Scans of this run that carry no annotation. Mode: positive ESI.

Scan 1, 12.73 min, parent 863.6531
184.075 = 702; 234.179 = 89; 308.006 = 88; 418.253 = 92; 463.918 = 94; 478.332 = 104; 522.529 = 144; 523.536 = 112; 528.697 = 92; 725.559 = 90; 725.680 = 105; 781.198 = 111; 862.147 = 92; 863.655 = 1000

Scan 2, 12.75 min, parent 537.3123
102.091 = 57; 121.101 = 72; 125.004 = 46; 165.026 = 62; 172.993 = 51; 200.989 = 45; 226.048 = 51; 233.903 = 51; 253.078 = 48; 255.932 = 46; 356.260 = 56; 481.699 = 69; 535.320 = 120; 537.312 = 1000

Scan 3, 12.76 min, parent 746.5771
125.000 = 33; 135.118 = 33; 163.152 = 26; 184.074 = 1000; 185.079 = 39; 247.243 = 36; 265.252 = 37; 269.084 = 23; 339.281 = 34; 374.316 = 23; 605.552 = 239; 606.555 = 119; 607.557 = 45; 744.607 = 31

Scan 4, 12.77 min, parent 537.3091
123.113 = 123; 177.108 = 117; 180.118 = 119; 189.064 = 112; 244.023 = 119; 264.270 = 234; 294.997 = 112; 346.989 = 115; 408.777 = 113; 409.806 = 117; 424.826 = 121; 504.338 = 119; 535.311 = 225; 537.308 = 1000

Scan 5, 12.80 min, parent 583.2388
149.054 = 31; 165.181 = 48; 171.138 = 31; 184.074 = 35; 218.996 = 52; 243.018 = 32; 349.938 = 36; 387.731 = 34; 397.225 = 34; 413.276 = 40; 448.243 = 42; 462.923 = 37; 528.877 = 35; 583.240 = 1000

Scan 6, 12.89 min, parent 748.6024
109.104 = 45; 125.002 = 39; 184.078 = 1000; 185.081 = 79; 239.185 = 28; 247.245 = 32; 265.261 = 39; 267.277 = 46; 311.322 = 27; 339.298 = 35; 605.564 = 270; 606.569 = 120; 607.568 = 44; 748.606 = 40

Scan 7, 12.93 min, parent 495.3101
184.008 = 79; 184.889 = 83; 199.106 = 75; 220.923 = 73; 266.983 = 70; 268.942 = 82; 272.008 = 80; 284.967 = 72; 351.193 = 101; 376.726 = 92; 384.724 = 72; 406.403 = 76; 431.268 = 75; 495.309 = 1000

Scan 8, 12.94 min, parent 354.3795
98.100 = 63; 117.963 = 70; 125.003 = 59; 129.970 = 59; 156.994 = 78; 162.886 = 63; 170.841 = 66; 176.990 = 59; 184.077 = 594; 264.273 = 81; 284.302 = 211; 285.299 = 120; 285.354 = 58; 354.381 = 1000

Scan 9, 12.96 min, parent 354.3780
102.092 = 81; 109.104 = 86; 111.121 = 112; 115.969 = 82; 125.000 = 158; 156.965 = 83; 159.004 = 91; 164.883 = 83; 184.076 = 707; 186.189 = 95; 230.147 = 169; 284.299 = 784; 285.300 = 151; 354.379 = 1000

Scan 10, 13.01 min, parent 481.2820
162.968 = 83; 185.005 = 88; 237.831 = 95; 253.029 = 101; 254.108 = 88; 292.112 = 86; 320.887 = 105; 349.181 = 90; 437.347 = 80; 441.317 = 98; 455.218 = 86; 457.268 = 80; 479.264 = 80; 481.279 = 1000

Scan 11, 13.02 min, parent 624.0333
393.968 = 43; 413.976 = 26; 415.970 = 29; 455.987 = 37; 475.991 = 35; 477.988 = 70; 540.004 = 135; 541.006 = 29; 558.016 = 52; 622.027 = 1000; 624.030 = 21

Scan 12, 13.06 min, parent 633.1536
149.050 = 90; 223.065 = 189; 224.064 = 130; 225.059 = 165; 266.998 = 163; 268.993 = 85; 286.015 = 98; 297.084 = 84; 301.061 = 115; 302.062 = 93; 355.068 = 136; 357.067 = 276; 358.069 = 134; 633.154 = 1000

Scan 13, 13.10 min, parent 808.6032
125.004 = 33; 137.133 = 29; 146.986 = 142; 147.012 = 28; 184.078 = 1000; 185.081 = 52; 208.009 = 30; 222.099 = 25; 603.552 = 32; 625.531 = 68; 626.538 = 30; 627.551 = 27; 749.523 = 35; 808.597 = 160

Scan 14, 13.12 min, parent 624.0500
331.964 = 28; 393.981 = 42; 413.989 = 20; 415.983 = 22; 456.000 = 32; 476.006 = 34; 478.003 = 67; 540.021 = 130; 541.024 = 28; 558.032 = 36; 622.047 = 1000; 624.050 = 33

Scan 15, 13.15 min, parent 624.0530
331.964 = 28; 393.982 = 41; 413.987 = 30; 415.981 = 21; 455.999 = 31; 476.006 = 39; 478.003 = 52; 540.020 = 147; 558.031 = 49; 622.047 = 1000; 624.050 = 24

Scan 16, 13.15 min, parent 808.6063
145.105 = 34; 146.984 = 70; 184.078 = 1000; 185.084 = 68; 205.096 = 26; 208.004 = 54; 341.320 = 33; 362.280 = 20; 603.553 = 38; 625.535 = 105; 626.526 = 22; 627.553 = 43; 749.536 = 68; 808.605 = 109

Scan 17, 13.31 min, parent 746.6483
109.107 = 59; 125.008 = 68; 184.085 = 1000; 185.087 = 80; 186.090 = 34; 279.286 = 75; 308.324 = 35; 339.308 = 41; 385.296 = 105; 386.300 = 33; 605.584 = 109; 606.591 = 100; 744.638 = 49; 746.638 = 66

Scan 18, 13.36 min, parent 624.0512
393.980 = 34; 413.988 = 23; 415.980 = 25; 455.998 = 22; 476.005 = 41; 477.999 = 38; 540.019 = 117; 541.018 = 21; 558.028 = 48; 622.045 = 1000; 624.051 = 22

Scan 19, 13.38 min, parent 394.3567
95.090 = 35; 133.002 = 36; 134.100 = 201; 135.107 = 69; 170.994 = 48; 171.015 = 35; 173.014 = 68; 184.081 = 36; 199.012 = 36; 250.867 = 37; 323.264 = 89; 347.227 = 35; 349.242 = 61; 394.353 = 1000

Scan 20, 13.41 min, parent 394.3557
106.068 = 6; 134.100 = 112; 135.102 = 19; 322.260 = 19; 323.267 = 47; 324.271 = 13; 394.356 = 1000

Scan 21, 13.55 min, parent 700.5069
121.098 = 89; 135.122 = 127; 184.070 = 159; 263.235 = 87; 279.264 = 166; 284.294 = 70; 313.266 = 241; 337.265 = 1000; 337.326 = 108; 338.266 = 73; 339.276 = 87; 364.250 = 151; 559.505 = 92; 698.462 = 173

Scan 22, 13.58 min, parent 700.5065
99.076 = 112; 121.102 = 100; 135.110 = 101; 171.914 = 101; 266.274 = 165; 279.263 = 189; 297.085 = 93; 313.264 = 166; 336.973 = 104; 337.263 = 1000; 338.267 = 267; 339.278 = 178; 697.532 = 102; 698.972 = 96

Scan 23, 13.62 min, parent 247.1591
107.056 = 411; 124.083 = 1000; 125.083 = 148; 133.971 = 80; 135.964 = 95; 148.083 = 375; 148.114 = 80; 149.062 = 117; 150.063 = 80; 151.139 = 92; 162.087 = 106; 165.113 = 150; 189.105 = 119; 208.135 = 81

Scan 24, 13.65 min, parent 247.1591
107.056 = 130; 124.084 = 1000; 125.087 = 59; 132.988 = 78; 134.077 = 59; 137.091 = 74; 148.083 = 524; 149.074 = 78; 150.097 = 53; 176.091 = 70; 189.106 = 76; 205.982 = 53; 206.133 = 72; 245.198 = 55

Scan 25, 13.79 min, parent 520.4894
158.957 = 127; 162.899 = 171; 166.092 = 118; 190.893 = 171; 191.894 = 143; 227.999 = 123; 252.258 = 114; 252.869 = 118; 264.259 = 1000; 265.261 = 242; 270.148 = 112; 282.273 = 280; 399.991 = 111; 518.372 = 112

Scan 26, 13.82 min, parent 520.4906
77.990 = 45; 135.109 = 44; 137.132 = 50; 158.959 = 63; 188.984 = 49; 247.996 = 46; 252.257 = 112; 264.259 = 1000; 265.267 = 127; 266.271 = 49; 282.270 = 152; 283.273 = 103; 481.257 = 49; 520.484 = 56

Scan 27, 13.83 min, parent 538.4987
252.260 = 138; 253.263 = 24; 256.254 = 28; 264.259 = 1000; 265.262 = 208; 266.268 = 31; 282.269 = 192; 283.271 = 32; 520.487 = 28

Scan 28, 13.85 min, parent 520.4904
167.000 = 45; 169.923 = 42; 186.063 = 58; 220.019 = 43; 252.259 = 157; 256.257 = 56; 264.257 = 1000; 264.306 = 57; 265.231 = 48; 265.263 = 106; 282.269 = 198; 283.269 = 70; 518.383 = 58; 520.484 = 56

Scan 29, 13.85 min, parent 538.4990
252.259 = 111; 253.263 = 29; 264.259 = 1000; 265.262 = 220; 266.265 = 44; 282.269 = 140; 283.271 = 30; 520.489 = 32

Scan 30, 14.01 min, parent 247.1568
107.054 = 235; 124.082 = 1000; 125.082 = 126; 126.096 = 112; 133.090 = 85; 148.083 = 414; 149.070 = 94; 165.109 = 156; 166.109 = 151; 174.080 = 115; 186.022 = 89; 188.115 = 85; 203.865 = 94; 230.878 = 85

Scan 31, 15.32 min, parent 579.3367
153.130 = 97; 229.051 = 94; 238.899 = 101; 261.175 = 92; 327.218 = 241; 343.212 = 127; 345.145 = 92; 371.230 = 106; 373.219 = 142; 409.176 = 119; 440.830 = 116; 442.196 = 92; 577.353 = 127; 579.334 = 1000

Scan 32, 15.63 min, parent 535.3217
111.045 = 197; 158.963 = 239; 162.995 = 134; 226.144 = 157; 228.088 = 169; 287.114 = 174; 327.226 = 132; 343.212 = 179; 426.357 = 152; 435.812 = 149; 471.803 = 149; 486.334 = 137; 533.362 = 154; 535.318 = 1000

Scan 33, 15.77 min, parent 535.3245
161.017 = 158; 170.999 = 118; 190.905 = 116; 240.940 = 103; 255.056 = 99; 301.136 = 108; 315.190 = 99; 419.261 = 103; 457.508 = 105; 477.214 = 103; 533.336 = 118; 533.365 = 138; 533.503 = 154; 535.329 = 1000

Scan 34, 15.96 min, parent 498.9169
147.042 = 109; 155.892 = 112; 158.969 = 1000; 164.062 = 133; 182.982 = 114; 226.962 = 162; 229.098 = 105; 275.049 = 120; 312.023 = 109; 399.154 = 118; 412.174 = 114; 432.124 = 107; 496.342 = 107; 496.842 = 116

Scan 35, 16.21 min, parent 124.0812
88.045 = 55; 96.078 = 66; 105.952 = 57; 106.057 = 86; 107.053 = 208; 108.057 = 63; 109.064 = 36; 110.075 = 60; 117.901 = 73; 117.989 = 48; 120.079 = 34; 121.080 = 153; 122.091 = 90; 124.081 = 1000

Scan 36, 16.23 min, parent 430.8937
58.073 = 41; 90.972 = 78; 124.079 = 76; 158.956 = 1000; 159.956 = 41; 160.958 = 40; 184.879 = 99; 204.005 = 40; 210.184 = 49; 226.033 = 53; 226.941 = 453; 229.026 = 40; 268.050 = 104; 327.234 = 48

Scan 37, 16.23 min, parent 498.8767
90.973 = 61; 158.956 = 880; 158.991 = 61; 159.959 = 52; 162.044 = 46; 184.882 = 92; 206.132 = 47; 226.941 = 1000; 228.945 = 47; 252.862 = 50; 268.040 = 47; 294.929 = 47; 358.986 = 48; 495.819 = 55

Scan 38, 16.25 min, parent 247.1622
107.058 = 112; 124.085 = 1000; 125.087 = 77; 148.084 = 278; 149.086 = 44; 165.110 = 143; 189.109 = 28

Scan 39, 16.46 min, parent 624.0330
393.970 = 37; 413.975 = 26; 415.971 = 22; 455.986 = 30; 475.992 = 37; 477.988 = 61; 540.006 = 140; 541.006 = 23; 558.015 = 43; 622.029 = 1000; 624.031 = 28

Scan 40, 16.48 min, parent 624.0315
331.953 = 26; 393.970 = 30; 413.977 = 22; 455.987 = 28; 475.992 = 33; 477.988 = 60; 540.005 = 115; 558.016 = 43; 622.029 = 1000; 624.032 = 25

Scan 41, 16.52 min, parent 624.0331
393.970 = 52; 413.976 = 24; 415.973 = 20; 455.986 = 31; 475.992 = 34; 477.988 = 55; 540.005 = 130; 541.010 = 25; 558.016 = 40; 622.029 = 1000; 624.033 = 30

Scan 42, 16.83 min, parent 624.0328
393.969 = 32; 413.973 = 21; 415.970 = 20; 455.987 = 24; 475.992 = 31; 477.987 = 45; 540.005 = 125; 558.014 = 42; 622.029 = 1000; 624.031 = 21

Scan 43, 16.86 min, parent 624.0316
393.969 = 37; 413.975 = 25; 415.970 = 22; 455.985 = 35; 475.991 = 36; 477.988 = 54; 540.004 = 129; 558.014 = 47; 622.028 = 1000; 624.033 = 21

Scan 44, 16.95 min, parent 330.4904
172.859 = 506; 180.885 = 214; 190.872 = 1000; 200.867 = 213; 202.871 = 418; 208.882 = 880; 217.864 = 170; 218.866 = 223; 226.892 = 731; 236.874 = 207; 246.863 = 237; 254.886 = 232; 264.872 = 356; 282.882 = 238

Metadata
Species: Homo sapiens
Acquired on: maXis
Run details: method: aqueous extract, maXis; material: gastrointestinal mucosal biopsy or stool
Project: Human dataset
